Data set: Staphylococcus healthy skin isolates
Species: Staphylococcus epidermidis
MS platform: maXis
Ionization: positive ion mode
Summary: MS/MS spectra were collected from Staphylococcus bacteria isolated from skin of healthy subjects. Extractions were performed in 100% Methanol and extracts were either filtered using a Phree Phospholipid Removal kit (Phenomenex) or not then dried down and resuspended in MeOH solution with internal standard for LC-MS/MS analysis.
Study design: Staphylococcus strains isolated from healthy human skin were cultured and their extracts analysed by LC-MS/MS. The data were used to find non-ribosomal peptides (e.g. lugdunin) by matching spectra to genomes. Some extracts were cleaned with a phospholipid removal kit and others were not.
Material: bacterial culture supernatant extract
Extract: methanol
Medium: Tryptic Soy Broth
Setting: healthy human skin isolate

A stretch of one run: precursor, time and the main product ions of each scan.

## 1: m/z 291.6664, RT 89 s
(247.1093,999)
(247.1558,975)
(244.1302,934)
(215.1382,698)
(165.0513,691)
(132.0632,630)
(273.1363,622)
(275.1393,619)
(219.1524,588)
(183.1222,400)
(201.1034,366)
(172.1111,352)
(229.1327,332)
(157.1315,318)
(223.1582,291)
(190.0937,287)
(240.1283,284)
(201.1257,274)
(118.0835,270)
(158.0617,267)
(245.1297,267)
(275.0973,260)
(129.0721,253)
(104.0568,250)
(129.0828,250)
(254.1549,250)
(237.0918,246)
(276.0723,243)

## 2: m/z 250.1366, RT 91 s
(120.0811,999)
(219.1485,521)
(156.0772,422)
(235.1183,320)
(110.0699,262)
(102.0571,259)
(86.0936,224)
(247.1408,176)
(120.0528,121)
(220.1497,111)
(121.0886,100)
(224.1350,92)
(196.1710,86)
(185.1217,81)
(231.0745,77)
(200.1398,75)
(136.0717,73)
(206.1228,73)
(104.0578,72)
(222.1031,71)
(130.0496,69)
(181.0947,69)
(141.0816,68)
(150.0599,67)
(207.1212,63)
(133.0625,61)
(104.0411,60)
(181.1131,59)

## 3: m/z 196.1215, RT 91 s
(120.0801,999)
(129.1026,250)
(103.0584,155)
(93.0689,145)
(121.0820,137)
(110.0704,122)
(147.1063,108)
(120.9570,102)
(91.0528,87)
(169.1315,85)
(130.0630,84)
(178.1244,84)
(183.1429,82)
(166.0537,79)
(124.1054,76)
(110.0535,71)
(177.1049,71)
(141.1401,68)

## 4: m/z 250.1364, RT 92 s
(120.0806,999)
(219.1508,431)
(156.0765,368)
(235.1198,262)
(104.0511,189)
(102.0511,174)
(110.0679,172)
(247.1428,142)
(250.1326,126)
(157.0726,100)
(169.1368,78)
(98.0593,72)
(164.0685,71)
(215.0739,70)
(99.9676,60)
(166.0506,59)
(224.1412,59)
(103.0510,58)
(220.1510,54)
(192.0691,53)
(234.1231,53)
(162.0891,52)
(180.0420,52)
(232.1066,52)
(105.0576,51)
(197.1617,50)
(181.1033,49)
(179.0862,48)

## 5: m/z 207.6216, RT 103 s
(130.0503,999)
(143.1185,512)
(84.0446,283)
(115.0896,202)
(189.0579,165)
(181.0983,134)
(185.1354,107)
(120.0797,103)
(178.0528,101)
(167.0726,97)
(147.0794,94)
(171.1154,94)
(126.0707,86)
(183.1509,86)
(101.0642,81)
(84.0306,77)
(84.0109,73)
(198.1204,70)
(162.1089,50)
(199.1066,44)
(148.8142,39)

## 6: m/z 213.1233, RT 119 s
(213.1231,999)
(185.1649,168)
(116.0683,116)
(186.0761,36)
(120.1243,33)
(186.1766,29)
(144.0661,29)
(91.0537,27)
(112.0849,25)
(195.1083,23)
(117.8517,22)
(86.0897,21)
(151.1036,10)

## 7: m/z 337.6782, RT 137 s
(244.1283,999)
(143.1177,537)
(171.1129,495)
(233.1258,172)
(261.1242,164)
(245.1309,96)
(227.1027,80)
(147.0740,57)
(144.1205,48)
(120.0825,46)
(261.1565,43)
(233.1702,43)
(130.0504,39)
(191.1215,35)
(229.1601,33)
(262.1442,33)
(269.1670,32)
(172.1187,32)
(115.0866,30)
(234.1294,30)
(330.1839,28)
(268.1551,28)
(195.1165,24)
(169.1221,24)
(316.1760,23)
(86.1003,21)
(116.0636,21)
(261.0910,21)

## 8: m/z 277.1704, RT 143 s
(211.1445,999)
(244.1273,916)
(130.0498,687)
(86.0969,673)
(227.1004,576)
(115.0911,385)
(183.1502,371)
(147.0750,340)
(84.0359,316)
(169.1414,274)
(213.1256,246)
(158.0583,243)
(140.0613,229)
(136.0798,222)
(101.1105,212)
(166.0881,208)
(190.1439,194)
(219.0790,187)
(215.0746,180)
(160.0959,177)
(230.1548,177)
(194.1443,173)
(175.1208,166)
(233.1281,166)
(193.1245,160)
(144.0623,153)
(172.0884,153)
(181.1415,153)

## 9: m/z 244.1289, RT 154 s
(244.1252,999)
(199.0777,217)
(91.0537,156)
(226.1154,126)
(228.1405,115)
(227.0965,58)
(177.1111,30)

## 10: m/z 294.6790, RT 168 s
(116.0715,999)
(263.1489,658)
(235.1556,605)
(122.0706,298)
(150.0653,124)
(264.1505,104)
(183.1499,101)
(117.0723,86)
(236.1573,79)
(95.0607,70)
(263.1013,67)
(86.0978,44)
(293.1257,43)
(95.0448,36)
(211.1515,36)
(218.1503,36)
(167.0979,33)
(222.1506,32)
(239.1326,31)
(263.0763,31)
(167.1442,30)
(183.1098,29)
(184.1486,29)
(206.1359,29)
(122.0421,28)
(190.1366,28)
(228.0679,27)
(190.1159,27)

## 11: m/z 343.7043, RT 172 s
(229.1543,999)
(214.1276,169)
(230.1596,163)
(169.1087,125)
(116.0702,107)
(243.1366,82)
(183.1481,72)
(253.0966,71)
(215.1347,66)
(278.1482,64)
(230.1134,55)
(186.1319,48)
(213.0847,47)
(311.1815,46)
(197.1286,42)
(197.1055,41)
(217.1337,40)
(127.0738,37)
(120.0827,35)
(233.1543,35)
(211.1418,34)
(244.1704,32)
(185.1726,31)
(112.0834,30)
(229.0938,29)
(283.1922,28)
(274.1565,27)
(157.1120,27)

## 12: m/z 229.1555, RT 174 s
(229.1522,999)
(212.1029,105)
(182.1218,101)
(210.1154,88)
(181.1015,84)
(181.0678,75)
(169.0911,33)
(182.0958,21)

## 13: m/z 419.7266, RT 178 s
(230.1146,999)
(365.2197,189)
(231.1161,155)
(245.1300,147)
(183.1495,146)
(217.1306,126)
(337.2240,122)
(252.1355,104)
(213.0874,80)
(155.0805,78)
(229.1593,58)
(399.1953,56)
(246.1440,47)
(261.1238,46)
(120.0650,33)
(116.0686,32)
(240.1631,32)
(244.1322,29)
(218.1377,28)
(308.1780,28)
(284.1225,27)
(115.0807,26)
(257.1344,26)
(400.2002,26)
(215.1344,24)
(235.0896,24)
(338.2317,23)
(305.1782,23)

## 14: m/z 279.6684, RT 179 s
(171.1496,999)
(120.0806,925)
(166.0862,820)
(199.1436,560)
(263.1409,492)
(264.1394,308)
(169.1312,221)
(167.1184,211)
(126.0544,205)
(121.0787,177)
(183.1307,175)
(182.1180,141)
(199.1028,141)
(195.1016,129)
(144.0793,117)
(200.1450,107)
(182.0845,103)
(138.1015,95)
(266.1899,95)
(172.1396,91)
(171.1128,83)
(182.0539,77)
(197.1294,74)
(201.1171,73)
(142.0786,68)
(168.1170,67)
(148.0794,64)
(217.1358,64)

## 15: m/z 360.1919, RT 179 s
(360.1914,999)
(263.1335,347)
(229.1532,143)
(116.0679,128)
(104.0515,126)
(98.0604,120)
(205.0974,117)
(228.1706,107)
(316.1783,102)
(211.1473,93)
(231.1186,93)
(244.1306,88)
(117.0769,81)
(147.0746,80)
(282.0731,77)
(358.2179,77)
(260.1079,74)
(101.0736,73)
(126.0573,73)
(152.0715,71)
(165.1019,71)
(337.1836,70)
(326.1770,68)
(216.1020,67)
(111.1016,62)
(195.1207,62)
(241.1547,61)
(200.1389,60)

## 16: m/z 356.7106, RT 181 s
(229.1549,999)
(240.1467,248)
(227.1735,160)
(230.1553,122)
(183.1273,108)
(223.1231,105)
(199.1803,100)
(116.0699,87)
(291.1643,82)
(120.0813,63)
(197.1020,62)
(199.1430,58)
(337.1949,48)
(181.0958,47)
(180.0768,43)
(152.0859,42)
(227.1308,38)
(217.1299,36)
(292.1772,36)
(231.1556,34)
(132.1018,33)
(198.1157,29)
(175.9666,29)
(155.1078,29)
(212.1479,29)
(269.1002,28)
(116.0331,27)
(245.1808,27)

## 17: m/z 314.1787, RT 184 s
(217.1321,999)
(245.1311,407)
(229.1510,237)
(245.1029,178)
(218.1403,163)
(86.0957,156)
(155.0726,134)
(120.0737,107)
(263.1357,105)
(127.0835,102)
(219.1326,97)
(252.1164,89)
(120.0560,77)
(215.0781,72)
(264.1337,71)
(278.1594,71)
(117.0627,68)
(302.1404,67)
(183.1508,66)
(278.1277,66)
(314.1745,66)
(236.1510,64)
(82.9691,62)
(148.0775,61)
(312.1873,59)
(274.1486,58)
(253.1301,54)
(289.1234,54)

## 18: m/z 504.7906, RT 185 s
(230.1137,999)
(229.1537,786)
(231.1191,210)
(213.0907,153)
(230.1571,139)
(215.1422,114)
(249.1580,105)
(226.1190,104)
(289.1499,102)
(197.1266,88)
(329.1901,83)
(201.1034,78)
(185.0902,75)
(264.1396,74)
(468.2403,74)
(133.0730,71)
(228.1332,68)
(487.2020,67)
(261.1622,62)
(385.1577,59)
(231.1538,58)
(356.2039,58)
(230.0752,58)
(353.1923,58)
(283.1693,56)
(343.2338,56)
(157.1390,55)
(468.1507,55)

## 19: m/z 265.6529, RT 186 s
(155.0835,999)
(127.0875,872)
(217.1323,681)
(86.0962,652)
(120.0803,531)
(256.1425,504)
(132.1011,404)
(132.0754,271)
(115.0823,264)
(116.0668,244)
(218.1342,204)
(264.1414,197)
(252.1125,187)
(230.1537,184)
(183.1436,177)
(252.1445,177)
(220.0923,170)
(191.1215,167)
(201.1324,147)
(236.1441,140)
(193.0777,130)
(104.0428,117)
(200.1094,117)
(199.1272,87)
(245.1279,67)
(178.0734,53)
(256.3047,50)

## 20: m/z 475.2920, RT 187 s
(229.1544,999)
(475.2943,667)
(473.2758,278)
(247.1463,137)
(376.2230,137)
(230.1573,133)
(245.1281,130)
(217.1328,110)
(211.1463,108)
(263.1381,81)
(120.0815,68)
(116.0735,63)
(183.1519,60)
(279.1683,59)
(169.1335,58)
(197.1310,53)
(265.1264,53)
(310.2154,46)
(175.1182,44)
(212.1036,42)
(377.2375,39)
(360.2207,37)
(246.1292,35)
(376.1874,35)
(231.1645,35)
(226.1176,34)
(106.0519,33)
(212.1330,33)

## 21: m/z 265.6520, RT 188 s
(86.0952,999)
(155.0805,651)
(217.1355,293)
(127.0868,284)
(186.1062,235)
(132.0985,232)
(256.1440,226)
(183.1456,202)
(229.1532,195)
(245.1288,156)
(120.0815,150)
(156.0867,127)
(257.1428,99)
(116.0891,95)
(128.0837,89)
(217.0882,88)
(172.1001,82)
(183.0793,73)
(252.1297,67)
(221.0921,62)
(261.1150,61)
(261.1588,61)
(155.0354,59)
(199.1164,59)
(263.1300,59)
(218.1346,49)
(258.1418,49)
(246.2475,32)

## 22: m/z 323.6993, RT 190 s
(180.1132,999)
(116.0708,616)
(321.1899,212)
(293.1974,131)
(181.1160,71)
(275.1863,44)
(322.1919,37)
(207.1267,26)
(109.0638,23)
(117.0751,23)
(162.1023,22)
(294.2071,22)

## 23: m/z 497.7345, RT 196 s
(116.0706,999)
(136.0751,180)
(376.1917,166)
(117.0726,114)
(217.1181,99)
(230.0763,97)
(233.1268,82)
(359.1174,68)
(358.1374,62)
(247.1069,51)
(229.1567,48)
(230.1082,48)
(377.1775,47)
(244.0930,43)
(199.1483,42)
(279.1350,41)
(313.1139,39)
(490.2794,37)
(244.1208,35)
(390.2255,34)
(488.1716,34)
(331.1350,34)
(439.7130,32)
(171.1431,32)
(215.1536,30)
(342.1716,29)
(215.1294,29)
(376.1526,29)

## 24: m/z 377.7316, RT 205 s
(229.1543,999)
(197.1306,275)
(116.0672,244)
(296.1954,233)
(290.1416,228)
(230.1617,223)
(360.1859,142)
(376.2258,138)
(282.1974,119)
(225.1752,106)
(169.1342,103)
(263.1378,93)
(264.1332,89)
(295.1965,83)
(169.0998,81)
(197.0951,80)
(362.1431,77)
(226.1767,76)
(195.1550,73)
(195.1207,71)
(198.1331,67)
(175.1093,64)
(294.1825,59)
(203.0826,58)
(217.1268,51)
(326.1936,50)
(183.1532,49)
(245.1247,47)

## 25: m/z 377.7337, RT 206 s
(229.1556,999)
(290.1412,290)
(282.1907,265)
(296.1935,187)
(230.1617,145)
(197.1054,97)
(217.1253,94)
(376.2248,80)
(376.1727,78)
(237.1695,76)
(183.1458,73)
(245.1374,70)
(263.1295,61)
(225.1731,58)
(341.2128,57)
(265.1516,55)
(326.2126,55)
(331.1672,54)
(342.2117,53)
(362.2207,52)
(195.1503,51)
(142.0832,47)
(212.1015,46)
(230.1142,44)
(218.1407,43)
(116.0668,43)
(118.0755,43)
(225.0663,41)

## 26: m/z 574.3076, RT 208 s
(215.1383,999)
(116.0697,353)
(229.1525,284)
(219.1492,153)
(187.1079,147)
(247.1418,137)
(328.2275,98)
(195.1114,80)
(216.1386,80)
(245.1101,75)
(326.2065,70)
(344.1806,69)
(215.1007,65)
(211.1465,62)
(217.1390,59)
(251.1484,58)
(360.2217,57)
(229.1165,55)
(169.1323,51)
(199.1370,49)
(409.2387,48)
(263.1403,40)
(110.0707,40)
(279.1328,39)
(227.1021,38)
(101.0703,34)
(230.1108,34)
(562.8163,34)

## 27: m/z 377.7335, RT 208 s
(229.1534,999)
(282.1931,314)
(195.1427,242)
(169.1311,232)
(225.1640,187)
(245.1327,149)
(360.1917,119)
(196.1204,109)
(377.7381,106)
(361.1947,101)
(132.1017,98)
(268.1221,97)
(333.1277,97)
(116.0559,96)
(226.1593,96)
(199.1049,94)
(290.1367,93)
(180.0728,91)
(174.1378,90)
(283.1904,90)
(277.1615,88)
(143.1183,87)
(290.1570,87)
(376.1702,85)
(117.0753,84)
(118.0883,84)
(211.1451,84)
(156.1108,82)

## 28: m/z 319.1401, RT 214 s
(319.1368,999)
(273.1335,714)
(205.0684,324)
(206.0572,264)
(178.0625,228)
(188.0381,202)
(140.0989,151)
(206.0799,151)
(235.1452,147)
(206.0224,138)
(161.0054,117)
(315.1005,117)
(274.1380,115)
(238.1205,107)
(160.0508,102)
(184.1220,100)
(207.0732,100)
(304.1868,96)
(146.0568,94)
(301.1354,85)
(208.0999,75)
(217.0589,70)
(255.1303,53)
(174.1277,36)

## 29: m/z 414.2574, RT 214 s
(229.1547,999)
(230.1586,163)
(283.1619,111)
(273.1393,90)
(302.1386,85)
(414.2609,78)
(327.1724,75)
(199.1450,66)
(116.0672,59)
(342.2144,53)
(170.0650,52)
(273.0864,52)
(367.1834,51)
(263.1342,50)
(300.1394,48)
(280.2039,48)
(341.1966,48)
(116.0318,47)
(132.0960,47)
(188.0479,45)
(221.7828,44)
(351.1348,44)
(295.0944,43)
(307.1502,42)
(206.0627,41)
(130.0501,41)
(229.0966,41)
(350.1791,40)

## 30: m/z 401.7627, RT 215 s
(229.1547,999)
(251.1475,353)
(364.2344,230)
(223.1549,160)
(234.1229,148)
(376.1982,145)
(211.1447,93)
(166.0611,89)
(116.0699,87)
(221.1035,77)
(230.1584,73)
(261.1291,72)
(310.2124,59)
(231.1672,47)
(132.1047,45)
(334.1981,43)
(399.2572,43)
(178.1313,40)
(280.1503,38)
(252.1405,37)
(195.1509,37)
(365.2424,37)
(336.2238,35)
(342.1783,35)
(244.1304,32)
(301.2030,32)
(256.1187,31)
(366.2584,31)

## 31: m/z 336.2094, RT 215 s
(120.0801,999)
(199.1433,917)
(171.1419,887)
(132.1015,817)
(197.1266,658)
(167.1238,646)
(169.1285,599)
(126.0581,535)
(279.1654,517)
(171.1136,505)
(154.0973,488)
(161.0727,488)
(294.1734,482)
(218.1330,411)
(116.0715,405)
(221.0829,388)
(172.1304,364)
(195.1148,335)
(128.1202,300)
(220.1425,300)
(248.1554,300)
(202.1401,294)
(180.1163,288)
(87.1015,282)
(217.1006,276)
(334.1754,276)
(326.1588,264)
(212.1054,253)

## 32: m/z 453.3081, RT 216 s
(453.3092,999)
(166.0864,668)
(215.1381,318)
(120.0818,252)
(227.1079,215)
(229.1546,211)
(211.1848,194)
(244.1285,191)
(239.1731,180)
(245.1231,173)
(265.1573,150)
(340.2294,149)
(217.1358,133)
(415.2343,128)
(167.0859,104)
(166.0631,99)
(86.0925,95)
(116.0683,87)
(171.1142,87)
(154.1607,78)
(268.1682,75)
(143.1220,73)
(263.1382,70)
(350.2158,70)
(195.1467,67)
(374.1765,65)
(387.2318,61)
(213.1612,60)

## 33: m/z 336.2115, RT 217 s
(132.0984,999)
(296.1997,490)
(199.1411,425)
(217.1311,425)
(171.1496,396)
(88.0972,360)
(86.0982,356)
(179.1075,251)
(318.1615,251)
(98.0572,247)
(120.0777,239)
(180.1016,214)
(195.1181,214)
(292.1580,210)
(294.1814,210)
(314.2040,210)
(188.1427,206)
(131.0503,202)
(195.0739,202)
(201.0975,198)
(166.0906,194)
(192.0982,182)
(247.1345,182)
(293.1743,182)
(314.1319,170)
(168.1221,166)
(267.2092,162)
(271.1489,162)

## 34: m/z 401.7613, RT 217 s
(229.1539,999)
(116.0705,893)
(251.1490,460)
(376.1942,250)
(183.0987,202)
(310.1476,202)
(230.1647,181)
(110.0665,169)
(234.1461,164)
(303.1234,164)
(329.1362,160)
(249.0966,154)
(211.1413,152)
(279.1584,148)
(215.1001,144)
(332.1756,144)
(334.1927,144)
(244.1334,142)
(221.1083,133)
(166.0733,129)
(348.2036,121)
(338.1179,119)
(183.1463,115)
(366.2083,114)
(375.1732,114)
(251.1230,112)
(219.1316,108)
(285.1439,108)

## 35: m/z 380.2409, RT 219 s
(229.1549,999)
(180.1131,926)
(321.1931,340)
(293.1942,152)
(230.1562,134)
(322.1840,58)
(181.1157,58)
(294.2021,51)
(230.1199,33)
(208.1062,33)
(211.1473,28)
(231.1569,25)
(315.1909,23)
(235.1070,22)
(275.1887,22)
(183.1492,21)

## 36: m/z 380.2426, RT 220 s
(229.1539,999)
(180.1131,542)
(321.1917,266)
(230.1568,143)
(293.1939,134)
(181.1179,84)
(322.1981,53)
(183.1478,37)
(118.0826,34)
(86.0958,30)
(294.2002,27)
(116.0694,24)
(314.6825,24)
(218.1375,21)
(275.1899,21)

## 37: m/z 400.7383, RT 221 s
(116.0700,999)
(362.1810,391)
(229.1535,231)
(175.1103,136)
(212.1129,80)
(110.0864,77)
(175.0750,73)
(129.1035,70)
(110.0671,69)
(195.1465,68)
(190.1360,62)
(231.0038,59)
(334.1866,59)
(97.0623,56)
(147.0732,56)
(187.1442,55)
(183.1479,54)
(187.0999,54)
(209.0553,54)
(118.0900,52)
(173.1316,52)
(283.0983,50)
(203.1303,49)
(300.1872,49)
(335.1817,49)
(373.7298,49)
(398.2372,49)
(166.0898,48)

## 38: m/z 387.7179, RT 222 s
(229.1558,999)
(302.1583,213)
(215.1452,201)
(303.1658,139)
(230.1598,137)
(241.1404,113)
(385.2469,111)
(178.0938,109)
(285.1302,105)
(187.0899,99)
(255.1655,99)
(183.1485,98)
(257.1310,97)
(381.1773,93)
(203.1171,83)
(245.1425,83)
(118.0815,80)
(274.1648,79)
(326.2049,77)
(338.1366,74)
(228.1276,73)
(341.1923,64)
(250.1626,63)
(86.0723,60)
(386.0885,59)
(201.1255,58)
(203.0926,58)
(317.1831,58)

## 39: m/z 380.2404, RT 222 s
(229.1569,999)
(180.1145,777)
(321.1940,654)
(247.1527,445)
(293.1909,428)
(344.1834,417)
(118.0884,404)
(86.0955,393)
(269.1457,359)
(116.0668,315)
(230.1371,294)
(248.1667,294)
(117.0756,287)
(322.1530,284)
(105.0347,280)
(197.1293,253)
(160.0420,246)
(239.1011,240)
(244.1288,229)
(363.0858,229)
(289.0701,226)
(378.2237,222)
(185.1452,219)
(217.1280,209)
(229.1186,209)
(220.0925,198)
(263.1412,198)
(290.2256,185)

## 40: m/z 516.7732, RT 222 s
(229.1513,999)
(116.0702,975)
(245.1094,700)
(217.1362,629)
(120.0783,595)
(211.1445,421)
(244.1259,380)
(342.1771,270)
(223.1015,260)
(227.0996,256)
(413.2026,253)
(456.2703,253)
(185.1650,237)
(229.1107,225)
(455.2636,215)
(147.0869,205)
(233.1220,201)
(479.2667,189)
(218.1441,186)
(235.1240,182)
(268.1484,175)
(473.2957,175)
(230.1261,172)
(496.2879,170)
(202.0833,167)
(315.1668,167)
(326.1486,167)
(360.1255,167)

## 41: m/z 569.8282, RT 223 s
(245.1142,999)
(229.1549,418)
(358.2018,378)
(230.1158,309)
(213.1568,308)
(342.1846,308)
(171.1452,281)
(244.1260,243)
(312.2269,239)
(199.1424,218)
(455.2569,181)
(227.1060,177)
(486.2560,153)
(132.1010,147)
(116.0693,131)
(217.1305,121)
(186.1261,120)
(213.1242,116)
(360.1833,114)
(246.1149,111)
(233.1669,107)
(310.2142,102)
(359.1984,97)
(185.1666,96)
(343.1931,96)
(185.1530,95)
(199.1053,92)
(326.2121,92)

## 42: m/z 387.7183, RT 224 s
(229.1547,999)
(342.1792,290)
(120.0838,254)
(132.1012,230)
(302.1608,226)
(171.1437,196)
(116.0722,194)
(298.2115,175)
(217.1372,156)
(245.1363,154)
(211.1470,137)
(225.1190,135)
(199.1410,133)
(215.1211,120)
(231.1713,117)
(302.1258,117)
(229.1265,113)
(171.1031,111)
(253.1999,111)
(337.1527,110)
(216.1087,109)
(186.0924,107)
(255.0831,107)
(230.1469,105)
(186.2052,103)
(195.0954,102)
(326.2035,102)
(343.1827,98)

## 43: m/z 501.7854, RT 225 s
(229.1540,999)
(383.2294,658)
(213.1590,369)
(185.1639,245)
(245.1275,222)
(286.1764,174)
(376.2212,170)
(217.1323,150)
(384.2256,109)
(116.0703,106)
(399.2028,106)
(136.0742,97)
(230.1551,81)
(183.1481,73)
(473.2730,70)
(155.0830,61)
(408.1982,60)
(106.0521,53)
(251.1455,49)
(377.2168,48)
(229.1048,45)
(261.1235,45)
(178.1359,45)
(246.1296,44)
(218.1353,41)
(215.1437,36)
(214.1602,35)
(186.1673,35)

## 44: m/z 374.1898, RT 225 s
(263.1377,999)
(174.1263,831)
(231.1485,262)
(116.0678,165)
(217.1302,144)
(259.1434,129)
(106.0677,58)
(330.1586,53)
(232.1522,52)
(372.2094,50)
(279.1502,44)
(198.1470,42)
(164.0715,36)
(261.1342,32)
(201.1247,32)
(169.1304,30)
(233.1250,30)
(243.1470,30)
(229.1188,29)
(86.0965,29)
(184.0597,28)
(264.1395,28)
(147.0702,27)
(217.0971,27)
(173.0662,27)
(165.0594,26)
(331.1144,26)
(107.0524,25)

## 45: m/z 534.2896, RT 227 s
(245.1164,999)
(229.1570,658)
(116.0692,407)
(532.2674,303)
(215.1422,268)
(326.2098,250)
(241.1552,247)
(195.1165,242)
(244.1349,205)
(230.1631,198)
(227.1065,181)
(342.1739,159)
(247.1308,155)
(211.1464,154)
(239.1103,147)
(415.2328,144)
(356.1412,133)
(213.1658,131)
(253.1185,126)
(268.1609,125)
(227.0677,120)
(327.1729,112)
(357.1885,112)
(101.0555,108)
(243.1049,107)
(246.1103,106)
(245.1667,105)
(416.1829,105)

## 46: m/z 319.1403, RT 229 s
(319.1444,999)
(231.1207,356)
(277.1220,300)
(301.2030,147)
(147.0749,116)
(218.1180,114)
(163.0573,109)
(317.1812,102)
(191.1055,97)
(206.0562,93)
(174.0634,88)
(159.0714,74)
(190.0588,70)
(158.0940,69)
(161.0793,69)
(189.1097,67)
(273.0724,65)
(300.2040,62)
(278.1489,60)
(160.0530,58)
(278.1286,56)
(301.0973,53)
(213.9908,18)
(250.8741,15)

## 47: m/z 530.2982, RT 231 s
(229.1551,999)
(530.2982,512)
(255.1171,243)
(227.1229,240)
(215.1424,181)
(244.1766,169)
(283.1122,169)
(230.1537,168)
(213.1682,156)
(244.1225,151)
(155.0843,141)
(512.2728,139)
(241.1221,127)
(302.1476,126)
(303.1585,123)
(175.1186,121)
(183.1497,120)
(217.1427,111)
(114.1149,104)
(117.0764,102)
(209.0931,98)
(245.1409,97)
(183.1005,96)
(87.1002,94)
(197.1333,94)
(228.1283,94)
(318.1904,94)
(336.1915,94)

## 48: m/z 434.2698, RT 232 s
(296.1983,999)
(197.1290,894)
(395.2637,753)
(169.1320,662)
(132.1019,617)
(396.2729,350)
(120.0794,333)
(393.2531,258)
(377.2230,245)
(368.7127,243)
(376.2253,235)
(342.1892,193)
(295.6915,185)
(295.1839,183)
(297.1976,181)
(247.1322,179)
(279.1771,174)
(213.1313,172)
(217.1216,162)
(116.0684,146)
(263.1410,146)
(367.2571,143)
(172.1132,131)
(295.1575,130)
(228.1203,121)
(86.0952,120)
(365.2603,120)
(201.1014,114)

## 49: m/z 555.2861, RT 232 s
(236.1380,999)
(264.1325,753)
(326.2061,470)
(229.1492,378)
(116.0716,363)
(552.2443,294)
(223.1068,291)
(360.1957,280)
(219.1132,279)
(200.1411,232)
(215.1368,231)
(211.1445,204)
(183.1501,199)
(227.1088,185)
(216.1445,169)
(263.1393,162)
(326.1718,135)
(218.1232,133)
(553.3005,133)
(439.1700,131)
(212.1019,128)
(553.3473,126)
(120.0789,121)
(245.1179,121)
(230.1539,117)
(224.1204,116)
(177.0969,115)
(195.1038,113)

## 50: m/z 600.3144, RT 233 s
(247.1196,999)
(485.2500,938)
(372.1657,680)
(275.1123,656)
(230.1122,499)
(326.2085,464)
(360.1917,457)
(600.3108,409)
(229.1544,306)
(211.1421,267)
(245.1324,240)
(116.0717,230)
(183.1505,228)
(486.2457,160)
(248.1227,143)
(344.1798,129)
(184.1518,115)
(485.1796,102)
(373.1613,102)
(191.0551,98)
(179.0580,96)
(283.1129,93)
(361.1958,89)
(263.1328,87)
(230.1588,83)
(244.1315,72)
(598.3378,66)
(329.1771,65)

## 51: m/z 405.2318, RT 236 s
(244.1291,999)
(223.1458,640)
(147.0759,286)
(352.1710,213)
(324.1817,208)
(391.2765,208)
(149.0853,205)
(134.0567,200)
(211.1234,197)
(245.1241,192)
(169.1433,170)
(244.0744,170)
(168.1602,167)
(192.1413,167)
(195.1501,167)
(227.1222,167)
(229.1410,167)
(116.0711,165)
(167.1583,165)
(309.1569,162)
(227.0892,151)
(343.2146,146)
(244.0484,143)
(403.2475,143)
(173.0742,140)
(199.1109,135)
(176.0443,132)
(325.2047,132)
